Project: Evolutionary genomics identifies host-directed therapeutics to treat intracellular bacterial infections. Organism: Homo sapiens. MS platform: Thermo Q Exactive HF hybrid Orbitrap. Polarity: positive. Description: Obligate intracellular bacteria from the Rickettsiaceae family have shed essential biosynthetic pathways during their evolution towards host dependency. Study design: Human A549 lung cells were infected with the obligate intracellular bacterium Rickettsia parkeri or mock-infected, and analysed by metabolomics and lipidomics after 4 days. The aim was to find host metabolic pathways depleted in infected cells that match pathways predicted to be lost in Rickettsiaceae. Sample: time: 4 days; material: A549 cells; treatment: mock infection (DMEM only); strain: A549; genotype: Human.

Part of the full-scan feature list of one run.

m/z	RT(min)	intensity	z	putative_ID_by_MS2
118.065	7.25	3.6e6	-
224.113	7.29	3.6e7	1	C8H18NO6+
262.069	7.29	7.4e6	1	C8H17KNO6+
246.095	7.29	1.1e7	1
282.119	7.35	5.4e6	1
150.058	7.37	1.4e7	1	Methionine, C5H11NO2S [M+H]+
158.108	7.38	5.5e6	1
131.118	7.38	1.0e7	1	1-Piperazineethanol, C6H14N2O [M+H]+
146.092	7.38	5.5e6	1	4-guanidinobutanoic acid, C5H11N3O2 [M+H]+
146.117	7.38	3.4e6	-
64.016	7.40	9.0e6	-
90.977	7.40	7.1e6	-
158.964	7.40	7.5e6	-
146.117	7.41	5.6e7	1	C7H16NO2+
90.977	7.42	5.4e7	-
158.964	7.43	4.1e7	-
64.016	7.45	4.2e7	-
244.079	7.45	6.1e6	1
90.977	7.49	1.7e8	-
64.016	7.49	6.6e7	-
158.964	7.50	8.7e7	-
236.071	7.50	7.6e6	1
226.951	7.53	2.6e8	1
158.964	7.53	9.7e7	1
362.926	7.53	4.5e7	1
294.939	7.53	4.3e7	1
498.901	7.53	1.7e7	-
566.888	7.53	1.2e7	1
770.850	7.53	4.2e6	1
132.003	7.53	3.5e6	-
90.977	7.54	2.1e8	1
64.016	7.55	5.5e7	-
702.863	7.55	5.9e6	1
430.913	7.56	3.2e7	1
634.876	7.56	7.7e6	-
158.964	7.59	8.6e7	-
397.165	7.59	1.8e7	1
162.076	7.59	8.8e6	-	Glutamic acid gamma methyl ester, C6H11NO4 [M+H]+
64.016	7.62	6.0e7	-
162.076	7.62	9.1e6	1	Glutamic acid gamma methyl ester, C6H11NO4 [M+H]+
206.040	7.62	6.3e6	-
64.016	7.63	5.5e7	-
246.095	7.66	2.0e7	1
158.964	7.68	7.0e7	-
64.016	7.68	5.2e7	-
203.223	7.69	5.9e6	1	Spermine, C10H26N4 [M+H]+
90.977	7.70	1.5e8	-
64.016	7.73	5.7e7	-
158.964	7.75	7.7e7	-
64.016	7.75	6.0e7	-
189.134	7.76	5.7e6	1	C7H17N4O2+
139.098	7.76	5.0e6	1	C6H11N4+
64.016	7.84	5.1e7	-
116.071	7.84	1.2e7	-
118.086	7.84	4.5e6	1
90.977	7.86	1.6e8	-
162.112	7.86	1.1e8	1	C7H16NO3+
165.131	7.86	1.8e7	-
184.094	7.86	1.2e7	1
160.034	7.86	3.4e6	-
205.068	7.88	1.4e7	1
64.016	7.92	3.3e7	-
118.065	7.94	3.5e6	-
187.108	7.94	3.3e6	-	C8H15N2O3+
122.081	7.96	7.2e6	1
175.108	7.96	3.5e6	1
118.065	7.97	4.4e6	-
261.088	8.02	6.6e6	1	C8H18N2O4S [M+Na]+
118.065	8.02	4.4e6	-
239.106	8.02	1.9e7	1
90.055	8.04	1.3e7	-	C3H8NO2+
219.134	8.04	3.4e6	1	C9H19N2O4+
132.077	8.06	2.1e8	1	C4H10N3O2+
93.074	8.06	9.0e6	-
136.048	8.06	5.8e6	1
154.059	8.07	2.0e7	1
132.077	8.07	3.8e8	1	C4H10N3O2+
133.080	8.07	1.7e7	1
263.146	8.07	1.1e7	1	C8H19N6O4+
90.055	8.08	5.8e7	1	C3H8NO2+
133.074	8.08	4.0e6	1
93.074	8.10	3.8e8	1
94.077	8.10	1.3e7	1
335.095	8.11	6.1e6	1
137.038	8.12	4.3e6	1
90.055	8.14	8.9e6	-
269.161	8.15	3.1e6	1
305.098	8.17	4.8e6	1
118.061	8.22	4.4e6	1
129.066	8.23	2.0e7	1	C5H9N2O2+
203.175	8.23	8.5e6	1	C10H23N2O2+
217.118	8.25	2.4e7	1	C9H17N2O4+
120.065	8.25	8.3e7	1	C4H10NO3+
102.055	8.25	1.1e7	1
74.060	8.25	4.9e6	1
121.069	8.25	3.7e6	1
310.139	8.27	3.1e6	1
173.092	8.28	4.2e7	1
118.065	8.30	4.6e6	-
247.129	8.30	7.7e6	1	Val-Glu, C10H18N2O5 [M+H]+
233.113	8.33	4.6e6	1
179.048	8.34	3.2e7	1	Cys-gly, C5H10N2O3S [M+H]+
161.092	8.34	1.7e7	1
162.022	8.34	3.8e6	1	C5H8NO3S+
118.065	8.36	4.6e6	-
161.128	8.37	2.5e7	1	C7H17N2O2+
205.118	8.37	9.3e6	1
144.102	8.37	5.2e6	1
122.081	8.39	3.6e6	1
361.208	8.39	3.2e6	1	C15H29N4O6+
76.039	8.40	1.7e7	1
406.132	8.43	4.9e7	1
384.150	8.44	8.7e6	1	Gal.beta.1-4GlcNAc, C14H25NO11 [M+H]+
246.145	8.44	7.5e6	1	C10H20N3O4+
118.065	8.45	4.8e6	-
245.113	8.49	2.1e7	1	C10H17N2O5+
191.103	8.49	3.2e6	1
118.065	8.51	4.9e6	-
375.198	8.51	5.7e6	1
166.053	8.54	4.3e6	1	Methionine sulfoxide, C5H11NO3S [M+H]+
174.103	8.54	1.7e8	1
196.085	8.54	2.7e7	1
173.097	8.54	1.4e7	-
347.199	8.54	8.1e6	1
157.077	8.54	5.2e6	1
369.181	8.54	4.8e6	1
368.229	8.55	3.2e6	1
169.058	8.57	3.4e6	1
147.076	8.58	5.4e7	1	Glutamine, C5H10N2O3 [M+H]+
130.050	8.58	2.0e7	1
118.065	8.58	5.4e6	-
152.108	8.58	2.3e8	1
135.081	8.58	6.7e7	1
151.101	8.58	1.9e7	-
174.090	8.58	1.1e7	1
134.075	8.58	1.0e7	-
89.076	8.58	8.6e6	1
88.069	8.59	6.8e6	1
537.194	8.61	5.2e6	1	C16H40N2NaO12P2+
280.092	8.62	3.2e7	1
515.213	8.62	2.8e7	1	C16H41N2O12P2+
259.107	8.62	3.1e6	-
258.110	8.62	9.0e8	1
64.527	8.62	9.9e6	-
64.527	8.62	7.1e6	-
104.107	8.62	7.0e6	1	C5H14NO+
64.526	8.63	9.8e6	-
106.050	8.63	5.3e6	-	C3H8NO3+
203.102	8.64	7.4e6	1	C8H15N2O4+
322.077	8.65	6.4e7	1	C11H16NO10+
106.050	8.65	1.0e7	-	C3H8NO3+
132.077	8.65	7.4e6	-
109.069	8.66	1.2e7	1
244.129	8.67	2.3e7	1
219.097	8.67	6.0e6	1
245.113	8.68	6.5e6	1
344.058	8.68	4.8e6	-	C11H15NNaO10+
227.102	8.68	3.5e6	1	C10H15N2O4+
191.102	8.69	5.5e6	1
349.117	8.70	5.9e6	1	C12H21N4O6S+
123.055	8.70	3.4e6	-	Nicotinamide, C6H6N2O [M+H]+
133.061	8.72	2.0e7	1
132.077	8.72	1.2e7	-
385.129	8.76	1.4e7	1	S-adenosylhomocysteine, C14H20N6O5S [M+H]+
87.063	8.76	7.0e6	1
153.092	8.76	6.5e6	1
118.065	8.76	4.9e6	-
105.074	8.76	3.7e6	1
159.149	8.76	3.5e6	1	C8H19N2O+
86.057	8.76	3.3e6	1
148.060	8.76	3.5e8	1	C5H9NO4 [M+H]+
151.079	8.76	1.2e8	1
130.050	8.76	4.4e7	1
84.044	8.76	2.3e7	1
133.069	8.76	1.3e7	1
102.055	8.76	9.4e6	1
152.082	8.76	6.5e6	-
87.063	8.76	6.4e6	1
150.073	8.76	5.3e6	1
218.113	8.76	4.3e6	1
332.147	8.78	5.2e6	1
100.076	8.80	3.2e6	-
288.203	8.81	1.5e7	1
177.087	8.82	7.2e6	1	C6H13N2O4+
269.161	8.82	4.3e6	1
221.113	8.82	4.0e6	1
176.103	8.83	1.1e7	1	Citrulline, C6H13N3O3 [M+H]+
100.076	8.83	3.9e6	1
159.076	8.83	3.6e6	1	C6H11N2O3+
188.176	8.83	2.1e8	1	N1-Acetylspermidine, C9H21N3O [M+H]+
171.149	8.83	6.6e6	1	C9H19N2O+
118.065	8.85	4.8e6	-
230.113	8.85	7.3e6	-
132.077	8.86	1.1e7	-
294.181	8.86	3.1e6	1
216.063	8.87	1.6e7	1
219.097	8.87	9.5e6	1
131.129	8.91	6.9e6	1	C5H14N4 [M+H]+
170.092	8.92	9.0e6	1
310.113	8.92	3.3e6	1	C11H20NO9+
